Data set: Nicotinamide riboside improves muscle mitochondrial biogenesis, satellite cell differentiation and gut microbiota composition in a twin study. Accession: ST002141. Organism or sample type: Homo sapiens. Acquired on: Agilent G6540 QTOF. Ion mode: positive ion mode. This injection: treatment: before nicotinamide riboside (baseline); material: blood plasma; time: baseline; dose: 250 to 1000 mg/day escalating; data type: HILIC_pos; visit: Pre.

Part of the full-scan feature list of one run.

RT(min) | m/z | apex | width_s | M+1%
1.85 | 226.082 | 2.4e3 | 3 | -
1.85 | 543.326 | 1.2e3 | 6 | -
1.85 | 127.122 | 7.1e2 | 3 | -
1.85 | 707.492 | 6.4e2 | 19 | -
1.85 | 364.309 | 4.8e2 | 4 | -
1.85 | 351.331 | 4.7e2 | 9 | -
1.85 | 325.205 | 4.6e2 | 5 | -
1.85 | 243.205 | 4.4e2 | 4 | -
1.85 | 283.179 | 4.0e2 | 4 | -
1.86 | 180.088 | 7.6e2 | 4 | -
1.86 | 266.223 | 6.6e2 | 7 | -
1.86 | 304.215 | 6.0e2 | 6 | -
1.86 | 199.126 | 5.7e2 | 10 | -
1.86 | 612.320 | 5.3e2 | 4 | -
1.86 | 116.107 | 5.2e2 | 7 | -
1.86 | 358.091 | 4.8e2 | 3 | -
1.86 | 242.224 | 4.6e2 | 6 | -
1.86 | 422.347 | 4.2e2 | 4 | -
1.86 | 176.142 | 4.1e2 | 4 | -
1.86 | 408.333 | 4.0e2 | 15 | -
1.87 | 133.060 | 6.1e2 | 3 | -
1.87 | 359.122 | 5.1e2 | 9 | -
1.88 | 500.275 | 1.4e3 | 4 | -
1.88 | 139.050 | 6.2e2 | 6 | -
1.88 | 354.340 | 5.2e2 | 7 | -
1.89 | 428.385 | 5.7e2 | 5 | -
1.89 | 195.184 | 4.1e2 | 6 | -
1.90 | 199.083 | 1.5e3 | 3 | -
1.90 | 243.134 | 1.4e3 | 5 | -
1.90 | 239.149 | 9.6e2 | 20 | -
1.90 | 90.091 | 7.8e2 | 3 | -
1.90 | 193.140 | 5.0e2 | 3 | -
1.90 | 148.111 | 4.0e2 | 6 | -
1.91 | 454.291 | 2.9e3 | 7 | 36
1.91 | 541.366 | 4.7e2 | 10 | -
1.91 | 582.589 | 4.5e2 | 4 | -
1.92 | 454.295 | 2.9e3 | 6 | 36
1.92 | 383.400 | 1.8e3 | 5 | -
1.92 | 409.201 | 7.4e2 | 5 | -
1.92 | 473.392 | 7.4e2 | 5 | -
1.92 | 578.339 | 5.4e2 | 6 | -
1.92 | 738.239 | 4.8e2 | 2 | -
1.93 | 708.512 | 1.8e3 | 5 | 59
1.93 | 626.304 | 1.2e3 | 5 | -
1.93 | 429.407 | 1.1e3 | 4 | -
1.93 | 476.276 | 1.0e3 | 6 | 44
1.93 | 441.332 | 8.6e2 | 4 | -
1.93 | 381.340 | 8.4e2 | 14 | -
1.93 | 378.359 | 7.6e2 | 3 | -
1.93 | 422.381 | 7.3e2 | 4 | -
1.93 | 622.366 | 6.7e2 | 4 | -
1.93 | 273.253 | 6.0e2 | 7 | -
1.93 | 690.399 | 5.6e2 | 4 | -
1.93 | 338.162 | 5.1e2 | 4 | -
1.94 | 221.171 | 1.6e3 | 4 | -
1.94 | 692.460 | 1.2e3 | 4 | 20
1.94 | 382.201 | 1.1e3 | 4 | -
1.94 | 392.372 | 5.0e2 | 4 | -
1.94 | 498.398 | 4.8e2 | 18 | -
1.94 | 531.324 | 4.7e2 | 5 | -
1.94 | 299.138 | 4.6e2 | 5 | -
1.94 | 313.276 | 4.4e2 | 4 | -
1.95 | 288.192 | 7.4e2 | 4 | -
1.95 | 195.149 | 5.4e2 | 21 | -
1.95 | 384.403 | 5.3e2 | 5 | -
1.96 | 530.323 | 7.2e2 | 6 | -
1.96 | 574.303 | 6.3e2 | 7 | -
1.96 | 283.175 | 6.3e2 | 8 | -
1.96 | 570.255 | 6.2e2 | 3 | -
1.96 | 569.328 | 5.1e2 | 9 | -
1.96 | 192.104 | 4.7e2 | 2 | -
1.96 | 141.103 | 4.7e2 | 7 | -
1.97 | 490.287 | 9.1e2 | 5 | -
1.97 | 564.246 | 7.8e2 | 4 | -
1.97 | 378.325 | 7.5e2 | 20 | -
1.97 | 313.154 | 6.7e2 | 6 | -
1.97 | 497.420 | 6.5e2 | 10 | -
1.97 | 162.127 | 4.8e2 | 41 | -
1.98 | 169.133 | 8.1e2 | 4 | -
1.98 | 206.118 | 7.4e2 | 2 | -
1.98 | 1051.577 | 6.2e2 | 3 | 65
1.98 | 508.340 | 4.7e2 | 4 | -
1.98 | 178.142 | 4.1e2 | 7 | -
1.99 | 395.356 | 1.4e3 | 34 | -
1.99 | 446.260 | 9.1e2 | 4 | -
1.99 | 550.289 | 8.8e2 | 8 | 36
1.99 | 363.310 | 6.5e2 | 65 | -
1.99 | 408.179 | 5.0e2 | 5 | -
1.99 | 591.179 | 4.9e2 | 4 | -
1.99 | 229.194 | 4.2e2 | 7 | -
2.00 | 1027.577 | 1.0e3 | 3 | 74
2.00 | 142.096 | 6.5e2 | 7 | -
2.00 | 242.223 | 5.4e2 | 7 | -
2.00 | 1049.555 | 4.9e2 | 3 | -
2.00 | 790.562 | 4.2e2 | 16 | -
2.01 | 1003.580 | 1.0e3 | 4 | 57
2.01 | 601.266 | 9.7e2 | 7 | 32
2.01 | 203.064 | 7.4e2 | 9 | -
2.01 | 540.248 | 7.3e2 | 5 | -
2.01 | 546.257 | 5.8e2 | 7 | -
2.01 | 195.184 | 5.6e2 | 4 | -
2.01 | 199.180 | 5.0e2 | 8 | -
2.01 | 347.315 | 4.3e2 | 31 | -
2.01 | 202.180 | 4.1e2 | 12 | -
2.02 | 352.165 | 2.3e3 | 4 | 30
2.02 | 243.135 | 1.7e3 | 4 | -
2.02 | 308.294 | 1.6e3 | 78 | -
2.02 | 568.325 | 1.0e3 | 12 | -
2.02 | 282.280 | 7.7e2 | 11 | -
2.02 | 688.522 | 4.7e2 | 34 | -
2.02 | 438.300 | 4.7e2 | 5 | -
2.02 | 608.306 | 4.4e2 | 3 | -
2.02 | 601.214 | 4.3e2 | 6 | -
2.02 | 756.555 | 4.3e2 | 14 | -
2.02 | 659.508 | 4.1e2 | 4 | -
2.03 | 983.611 | 8.5e2 | 5 | -
2.03 | 535.319 | 8.3e2 | 12 | -
2.04 | 384.348 | 1.5e3 | 22 | -
2.04 | 402.234 | 9.7e2 | 4 | -
2.04 | 289.025 | 6.4e2 | 3 | -
2.04 | 199.130 | 6.3e2 | 8 | -
2.04 | 520.278 | 6.3e2 | 6 | -
2.04 | 139.050 | 5.8e2 | 32 | -
2.04 | 300.201 | 5.4e2 | 4 | -
2.04 | 440.381 | 4.8e2 | 10 | -
2.04 | 346.131 | 4.6e2 | 16 | -
2.04 | 365.345 | 4.6e2 | 19 | -
2.04 | 184.096 | 4.6e2 | 4 | -
2.04 | 147.983 | 4.3e2 | 4 | -
2.05 | 128.072 | 1.1e3 | 4 | -
2.05 | 276.198 | 7.8e2 | 5 | -
2.05 | 678.446 | 4.9e2 | 6 | 58
2.05 | 169.131 | 4.0e2 | 6 | -
2.06 | 186.114 | 2.8e3 | 4 | -
2.06 | 963.639 | 6.8e2 | 4 | -
2.06 | 984.612 | 6.7e2 | 5 | 75
2.06 | 478.327 | 6.3e2 | 3 | -
2.06 | 180.102 | 5.5e2 | 7 | -
2.06 | 156.111 | 4.8e2 | 7 | -
2.06 | 429.341 | 4.5e2 | 7 | -
2.07 | 522.261 | 1.1e3 | 5 | -
2.07 | 961.625 | 8.3e2 | 5 | 57
2.07 | 981.595 | 7.8e2 | 5 | 56
2.07 | 243.206 | 5.9e2 | 4 | -
2.07 | 223.217 | 4.9e2 | 20 | -
2.07 | 542.430 | 4.3e2 | 10 | -
2.07 | 385.353 | 4.1e2 | 5 | -
2.08 | 358.207 | 1.6e3 | 4 | -
2.08 | 303.075 | 1.0e3 | 5 | -
2.08 | 112.050 | 8.9e2 | 5 | -
2.08 | 959.607 | 7.9e2 | 3 | 45
2.08 | 518.264 | 7.1e2 | 4 | -
2.08 | 702.536 | 6.0e2 | 29 | -
2.08 | 354.334 | 4.2e2 | 6 | -
2.09 | 336.314 | 1.2e3 | 24 | -
2.09 | 469.392 | 7.6e2 | 21 | -
2.09 | 130.050 | 7.5e2 | 4 | -
2.09 | 257.224 | 5.5e2 | 12 | -
2.09 | 904.555 | 4.4e2 | 12 | -
2.10 | 198.128 | 2.7e3 | 106 | -
2.10 | 333.300 | 8.4e2 | 18 | -
2.10 | 425.366 | 7.3e2 | 16 | -
2.10 | 242.221 | 5.8e2 | 7 | -
2.10 | 600.328 | 5.6e2 | 11 | -
2.10 | 210.158 | 5.5e2 | 7 | -
2.10 | 131.163 | 5.2e2 | 19 | -
2.10 | 195.186 | 5.0e2 | 5 | -
2.10 | 422.347 | 4.4e2 | 11 | -
2.10 | 150.126 | 4.2e2 | 3 | -
2.10 | 469.311 | 4.2e2 | 7 | -
2.10 | 229.198 | 4.1e2 | 4 | -
2.11 | 120.102 | 1.7e3 | 7 | -
2.11 | 679.510 | 5.1e2 | 13 | -
2.11 | 724.476 | 4.0e2 | 9 | -
2.12 | 126.066 | 2.9e3 | 4 | -
2.12 | 439.382 | 1.6e3 | 52 | -
2.12 | 122.054 | 9.4e2 | 31 | -
2.12 | 309.297 | 5.3e2 | 23 | -
2.12 | 563.247 | 5.2e2 | 4 | -
2.12 | 398.370 | 4.8e2 | 3 | -
2.12 | 708.496 | 4.5e2 | 4 | -
2.12 | 171.149 | 4.4e2 | 11 | -
2.12 | 148.112 | 4.1e2 | 20 | -
2.13 | 174.124 | 3.5e3 | 4 | -
2.13 | 468.344 | 1.2e3 | 6 | -
2.13 | 312.325 | 1.1e3 | 15 | 29
2.13 | 468.309 | 1.1e3 | 7 | -
2.13 | 115.086 | 9.1e2 | 3 | -
2.13 | 226.181 | 8.0e2 | 23 | -
2.13 | 322.286 | 7.0e2 | 13 | -
2.13 | 710.206 | 4.5e2 | 15 | -
2.13 | 979.576 | 4.2e2 | 7 | -
2.13 | 510.322 | 4.1e2 | 6 | -
2.14 | 312.155 | 7.0e2 | 13 | -
2.14 | 337.274 | 4.8e2 | 5 | -
2.14 | 181.169 | 4.4e2 | 14 | -
2.15 | 298.115 | 2.4e3 | 4 | -
2.15 | 513.419 | 7.5e2 | 47 | -
2.15 | 166.073 | 6.7e2 | 5 | -
2.15 | 565.566 | 6.3e2 | 21 | -
